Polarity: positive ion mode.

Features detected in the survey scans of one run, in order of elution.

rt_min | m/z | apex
5.97 | 687.178 | 1.2e1
6.00 | 145.931 | 1.0e1
6.00 | 114.973 | 9.8e0
6.01 | 145.935 | 1.5e1
6.03 | 186.961 | 3.8e1
6.03 | 171.993 | 1.5e1
6.04 | 141.962 | 3.6e1
6.05 | 631.174 | 1.8e1
6.08 | 659.199 | 3.6e1
6.10 | 100.509 | 1.4e1
6.11 | 629.138 | 2.2e1
6.12 | 258.892 | 1.2e1
6.15 | 112.958 | 1.0e1
6.16 | 169.978 | 1.4e1
6.19 | 141.958 | 3.6e1
6.19 | 145.925 | 9.8e0
6.21 | 111.982 | 2.7e1
6.21 | 117.935 | 9.1e0
6.22 | 112.016 | 3.0e1
6.22 | 112.956 | 1.2e1
6.22 | 156.965 | 1.7e1
6.22 | 159.965 | 1.5e1
6.23 | 342.314 | 2.9e1
6.24 | 141.961 | 3.8e1
6.24 | 114.969 | 1.3e1
6.26 | 182.986 | 1.3e1
6.27 | 142.976 | 9.7e0
6.27 | 139.026 | 9.5e0
6.29 | 689.212 | 4.8e1
6.29 | 169.976 | 2.2e1
6.31 | 331.081 | 1.7e1
6.31 | 114.970 | 1.1e1
6.32 | 430.136 | 4.4e1
6.33 | 399.200 | 3.7e1
6.34 | 714.281 | 2.6e1
6.36 | 457.112 | 1.4e1
6.38 | 447.220 | 2.7e1
6.38 | 171.993 | 1.5e1
6.41 | 547.292 | 5.2e1
6.44 | 141.959 | 4.0e1
6.44 | 143.960 | 1.1e1
6.45 | 115.963 | 1.9e1
6.47 | 186.959 | 4.6e1
6.47 | 159.967 | 1.3e1
6.47 | 145.930 | 1.2e1
6.48 | 110.019 | 2.1e1
6.48 | 241.886 | 1.2e1
6.48 | 126.956 | 1.0e1
6.49 | 405.120 | 1.8e1
6.51 | 139.989 | 1.6e1
6.52 | 171.996 | 1.7e1
6.52 | 114.973 | 1.4e1
6.54 | 112.015 | 2.7e1
6.55 | 154.993 | 1.8e1
6.56 | 111.986 | 2.9e1
6.56 | 115.966 | 1.6e1
6.59 | 159.962 | 1.3e1
6.60 | 112.957 | 1.2e1
6.61 | 114.968 | 1.1e1
6.63 | 549.302 | 2.8e1
6.67 | 186.959 | 4.5e1
6.67 | 159.967 | 1.5e1
6.67 | 241.882 | 1.2e1
6.68 | 141.962 | 4.8e1
6.73 | 169.977 | 1.8e1
6.74 | 110.020 | 1.7e1
6.75 | 110.018 | 2.0e1
6.75 | 111.522 | 1.3e1
6.75 | 112.955 | 1.0e1
6.76 | 156.965 | 1.3e1
6.77 | 100.506 | 1.6e1
6.77 | 241.887 | 1.2e1
6.77 | 139.988 | 1.2e1
6.78 | 111.986 | 2.1e1
6.79 | 169.976 | 2.2e1
6.79 | 115.967 | 1.7e1
6.80 | 182.981 | 1.5e1
6.80 | 117.937 | 9.6e0
6.81 | 111.982 | 2.5e1
6.81 | 285.168 | 9.3e0
6.83 | 139.987 | 1.3e1
6.87 | 154.993 | 1.6e1
6.87 | 111.519 | 1.0e1
6.87 | 114.969 | 1.4e1
6.89 | 145.931 | 1.0e1
6.90 | 171.998 | 1.2e1
6.91 | 159.967 | 1.3e1
6.92 | 139.987 | 1.5e1
6.93 | 154.988 | 1.4e1
6.94 | 158.004 | 1.3e1
6.94 | 415.162 | 1.2e1
6.97 | 186.960 | 4.7e1
6.97 | 141.960 | 4.1e1
6.97 | 171.991 | 1.1e1
6.98 | 171.995 | 1.7e1
6.99 | 631.151 | 1.1e1
7.01 | 599.301 | 3.7e1
7.01 | 169.983 | 1.7e1
7.02 | 557.170 | 2.8e1
7.03 | 497.144 | 4.3e1
7.03 | 169.980 | 1.8e1
7.04 | 154.988 | 1.7e1
7.06 | 158.001 | 1.2e1
7.07 | 114.969 | 1.3e1
7.08 | 714.067 | 1.5e1
7.09 | 430.000 | 1.4e1
7.10 | 115.965 | 2.0e1
7.10 | 529.154 | 1.7e1
7.10 | 645.291 | 1.3e1
7.11 | 100.510 | 1.3e1
7.14 | 169.976 | 1.9e1
7.14 | 301.073 | 1.7e1
7.15 | 112.962 | 1.5e1
7.15 | 307.087 | 3.3e1
7.15 | 159.961 | 1.0e1
7.16 | 235.171 | 2.7e1
7.16 | 732.360 | 2.2e1
7.16 | 681.423 | 1.9e1
7.16 | 621.442 | 1.7e1
7.16 | 149.089 | 9.1e0
7.17 | 149.134 | 5.0e1
7.17 | 505.354 | 2.9e1
7.17 | 159.119 | 2.8e1
7.17 | 346.255 | 2.2e1
7.17 | 171.101 | 1.4e1
7.17 | 264.068 | 1.1e1
7.17 | 366.140 | 9.1e0
7.18 | 557.158 | 2.4e1
7.18 | 387.148 | 2.2e1
7.18 | 424.155 | 1.1e1
7.20 | 111.988 | 2.1e1
7.20 | 171.995 | 2.0e1
7.21 | 141.959 | 4.0e1
7.21 | 115.968 | 1.4e1
7.22 | 315.226 | 9.1e0
7.25 | 154.994 | 1.8e1
7.25 | 159.967 | 1.4e1
7.26 | 186.958 | 4.7e1
7.26 | 100.508 | 1.7e1
7.26 | 158.004 | 1.1e1
7.26 | 115.965 | 1.9e1
7.27 | 145.932 | 1.4e1
7.28 | 143.966 | 1.0e1
7.30 | 549.140 | 1.6e1
7.31 | 331.077 | 1.1e1
7.31 | 159.962 | 1.2e1
7.32 | 186.957 | 4.2e1
7.34 | 111.986 | 2.1e1
7.34 | 184.987 | 9.1e0
7.35 | 186.960 | 4.6e1
7.35 | 112.958 | 1.5e1
7.38 | 226.180 | 3.5e1
7.38 | 169.980 | 1.9e1
7.41 | 100.511 | 1.5e1
7.41 | 111.522 | 1.3e1
7.41 | 432.104 | 1.1e1
7.43 | 111.982 | 2.8e1
7.45 | 111.520 | 1.0e1
7.45 | 258.893 | 1.0e1
7.48 | 141.963 | 3.3e1
7.48 | 171.994 | 1.5e1
7.49 | 114.972 | 1.2e1
7.50 | 145.935 | 1.8e1
7.51 | 154.991 | 1.7e1
7.51 | 143.952 | 1.3e1
7.52 | 165.130 | 3.1e1
7.52 | 147.117 | 3.0e1
7.53 | 238.063 | 1.8e1
7.53 | 140.990 | 9.7e0
7.54 | 141.961 | 4.1e1
7.54 | 100.506 | 1.2e1
7.55 | 182.969 | 1.1e1
7.56 | 139.992 | 1.5e1
7.59 | 507.366 | 4.2e1
7.59 | 389.166 | 2.9e1
7.59 | 112.955 | 1.2e1
7.59 | 139.025 | 9.1e0
7.59 | 177.128 | 4.2e1
7.59 | 179.142 | 2.3e1
7.59 | 167.145 | 2.3e1
7.59 | 1097.543 | 2.2e1
7.59 | 135.121 | 2.1e1
7.59 | 607.457 | 1.7e1
7.59 | 851.540 | 1.6e1
7.59 | 114.968 | 1.0e1
7.60 | 376.308 | 4.7e1
7.60 | 135.117 | 2.6e1
7.60 | 133.102 | 2.6e1
7.60 | 196.138 | 2.2e1
7.60 | 283.243 | 1.1e1
7.61 | 362.291 | 3.3e1
7.61 | 301.250 | 2.2e1
7.61 | 150.139 | 1.1e1
7.61 | 195.587 | 9.1e0
7.63 | 111.983 | 2.8e1
7.64 | 115.963 | 1.9e1
7.65 | 186.957 | 4.1e1
7.66 | 139.989 | 1.9e1
7.68 | 143.963 | 1.2e1
7.69 | 237.149 | 3.5e1
7.69 | 121.101 | 1.6e1
7.69 | 309.101 | 1.4e1
7.70 | 119.086 | 3.5e1
7.70 | 133.102 | 3.3e1
7.70 | 273.087 | 2.6e1
7.70 | 750.312 | 2.3e1
7.70 | 215.166 | 1.8e1
7.70 | 487.238 | 1.7e1
7.71 | 135.122 | 2.1e1
7.71 | 227.124 | 1.9e1
7.72 | 105.071 | 1.4e1
7.74 | 154.992 | 1.3e1
7.76 | 159.968 | 1.3e1
7.78 | 169.983 | 1.5e1
7.79 | 111.985 | 3.0e1
7.81 | 100.507 | 2.4e1
7.81 | 241.889 | 1.1e1
7.82 | 154.988 | 1.7e1
7.82 | 115.965 | 1.7e1
7.83 | 169.977 | 1.5e1
7.83 | 143.962 | 1.1e1
7.85 | 114.974 | 1.1e1
7.86 | 145.929 | 1.2e1
7.88 | 141.961 | 4.2e1
7.89 | 115.969 | 1.6e1
7.89 | 111.518 | 1.1e1
7.91 | 679.264 | 1.4e1
7.91 | 241.886 | 1.2e1
7.91 | 620.228 | 1.0e1
7.92 | 602.358 | 3.2e1
7.92 | 110.019 | 3.1e1
7.92 | 680.273 | 2.4e1
7.92 | 154.992 | 1.9e1
7.93 | 608.315 | 2.0e1
7.94 | 257.224 | 4.8e1
7.94 | 115.964 | 2.2e1
7.94 | 532.311 | 1.8e1
7.95 | 283.242 | 3.0e1
7.95 | 641.243 | 1.5e1
7.96 | 531.296 | 4.8e1
7.96 | 605.293 | 1.2e1
7.97 | 112.958 | 2.3e1
7.97 | 636.218 | 2.0e1
7.97 | 145.933 | 1.5e1
7.99 | 169.981 | 1.5e1
7.99 | 547.290 | 1.4e1
7.99 | 236.942 | 1.1e1
8.00 | 241.882 | 1.1e1
8.02 | 154.988 | 1.8e1
8.02 | 169.976 | 1.8e1
8.04 | 112.016 | 4.2e1
8.04 | 111.515 | 1.6e1
8.05 | 139.988 | 2.0e1
8.06 | 549.312 | 2.2e1
8.13 | 186.959 | 5.0e1
8.13 | 158.005 | 1.2e1
8.17 | 100.011 | 1.2e1
8.18 | 159.970 | 1.5e1
8.18 | 111.517 | 1.1e1
8.18 | 199.988 | 1.0e1
8.20 | 141.961 | 4.3e1
8.28 | 171.995 | 1.5e1
8.28 | 236.948 | 1.3e1
8.29 | 115.963 | 2.0e1
8.29 | 184.979 | 1.4e1
8.30 | 141.958 | 3.7e1
8.30 | 139.990 | 2.2e1
8.30 | 154.990 | 2.6e1
8.31 | 111.983 | 3.2e1
8.32 | 114.970 | 1.0e1
8.33 | 111.518 | 1.3e1
8.34 | 165.984 | 9.1e0
8.37 | 117.955 | 9.1e0
8.39 | 110.018 | 2.7e1
8.41 | 158.156 | 1.2e1
8.42 | 112.956 | 1.4e1
8.42 | 353.228 | 1.2e1
8.42 | 366.149 | 1.0e1
8.43 | 186.962 | 4.9e1
8.45 | 115.964 | 2.0e1
8.46 | 111.521 | 1.3e1
8.46 | 186.956 | 4.3e1
8.49 | 141.962 | 5.0e1
8.49 | 241.885 | 2.0e1
8.50 | 128.954 | 5.2e1
8.52 | 115.967 | 2.3e1
8.52 | 139.987 | 2.2e1
8.52 | 112.518 | 1.0e1
8.54 | 186.961 | 4.5e1
8.54 | 159.967 | 1.5e1
8.54 | 117.961 | 1.1e1
8.57 | 154.995 | 1.3e1
8.61 | 143.961 | 1.3e1
8.62 | 111.982 | 2.7e1
8.62 | 154.991 | 2.0e1
8.62 | 184.986 | 1.4e1
8.63 | 112.015 | 4.5e1
8.63 | 115.965 | 2.3e1
8.66 | 112.962 | 1.5e1
8.67 | 110.017 | 3.0e1
8.68 | 265.111 | 3.6e1
8.68 | 159.965 | 1.5e1
8.68 | 258.889 | 1.2e1
8.68 | 114.969 | 1.1e1
8.69 | 169.981 | 1.7e1
8.69 | 140.993 | 1.2e1
8.70 | 112.014 | 3.9e1
8.71 | 241.888 | 1.9e1
8.71 | 156.971 | 1.5e1
8.71 | 184.990 | 1.1e1
8.75 | 171.994 | 1.5e1
8.77 | 169.976 | 1.4e1
8.77 | 140.993 | 1.4e1
8.79 | 111.519 | 1.9e1
8.79 | 145.934 | 1.1e1
8.79 | 102.032 | 1.0e1
8.80 | 154.990 | 1.9e1
8.81 | 169.980 | 1.8e1
8.81 | 258.889 | 1.1e1
8.85 | 115.966 | 2.7e1
8.85 | 100.508 | 2.1e1
8.85 | 139.992 | 2.3e1
8.89 | 186.959 | 4.8e1
8.89 | 241.893 | 1.6e1
8.90 | 275.202 | 3.4e1
8.90 | 139.988 | 2.1e1
8.90 | 111.520 | 1.6e1
8.92 | 171.994 | 1.3e1
8.92 | 165.990 | 9.1e0
8.94 | 143.961 | 1.7e1
8.96 | 140.993 | 1.2e1
8.96 | 169.979 | 1.2e1
8.97 | 154.987 | 1.5e1
8.99 | 117.961 | 1.1e1
9.00 | 110.017 | 2.9e1
9.00 | 112.517 | 9.5e0
9.01 | 157.999 | 1.3e1
9.01 | 112.959 | 1.3e1
9.02 | 139.990 | 1.7e1
9.03 | 143.965 | 1.2e1
9.04 | 184.990 | 1.2e1
9.05 | 159.964 | 1.5e1
9.06 | 114.967 | 1.3e1
9.06 | 154.992 | 1.5e1
9.08 | 143.960 | 1.2e1
9.09 | 111.982 | 2.3e1
9.10 | 790.385 | 3.4e1
9.11 | 486.099 | 3.8e1
9.12 | 488.264 | 2.4e1
9.12 | 366.038 | 1.9e1
9.12 | 115.968 | 1.7e1
9.12 | 826.274 | 1.1e1
9.12 | 281.102 | 3.2e1
9.12 | 425.137 | 2.6e1
9.12 | 440.093 | 1.4e1
9.12 | 112.515 | 1.1e1
9.15 | 288.290 | 2.1e1
9.16 | 171.995 | 1.5e1
9.17 | 186.961 | 3.8e1
9.17 | 258.242 | 3.4e1
9.17 | 184.985 | 1.1e1
9.21 | 186.958 | 4.7e1
9.21 | 111.986 | 1.9e1
9.22 | 114.968 | 1.2e1
9.23 | 169.972 | 1.9e1
9.23 | 171.992 | 1.5e1
9.23 | 113.015 | 1.0e1
9.23 | 388.181 | 1.1e1
9.25 | 139.988 | 2.1e1
9.27 | 169.978 | 1.5e1
9.28 | 184.988 | 1.9e1
9.29 | 159.967 | 1.3e1
9.30 | 111.520 | 1.5e1
9.30 | 140.994 | 1.2e1
9.33 | 112.957 | 1.2e1
9.35 | 112.515 | 1.2e1
9.39 | 143.965 | 1.4e1
9.39 | 156.965 | 1.0e1
9.40 | 131.971 | 9.1e0
9.41 | 141.963 | 4.1e1
9.41 | 139.989 | 2.8e1
9.41 | 115.966 | 2.5e1
9.41 | 169.976 | 1.8e1
9.41 | 258.883 | 1.3e1
9.41 | 117.958 | 1.3e1
9.41 | 113.016 | 1.0e1
9.42 | 184.984 | 2.0e1
9.42 | 114.969 | 1.1e1
9.44 | 111.984 | 3.0e1
9.45 | 112.519 | 1.1e1
9.51 | 128.953 | 5.3e1
9.51 | 186.960 | 4.2e1
9.51 | 241.892 | 1.7e1
9.52 | 186.957 | 3.6e1
9.54 | 169.979 | 1.7e1
9.54 | 156.968 | 1.3e1
9.54 | 258.894 | 1.1e1
9.55 | 241.886 | 1.4e1
9.56 | 154.988 | 1.7e1
9.56 | 158.005 | 1.0e1
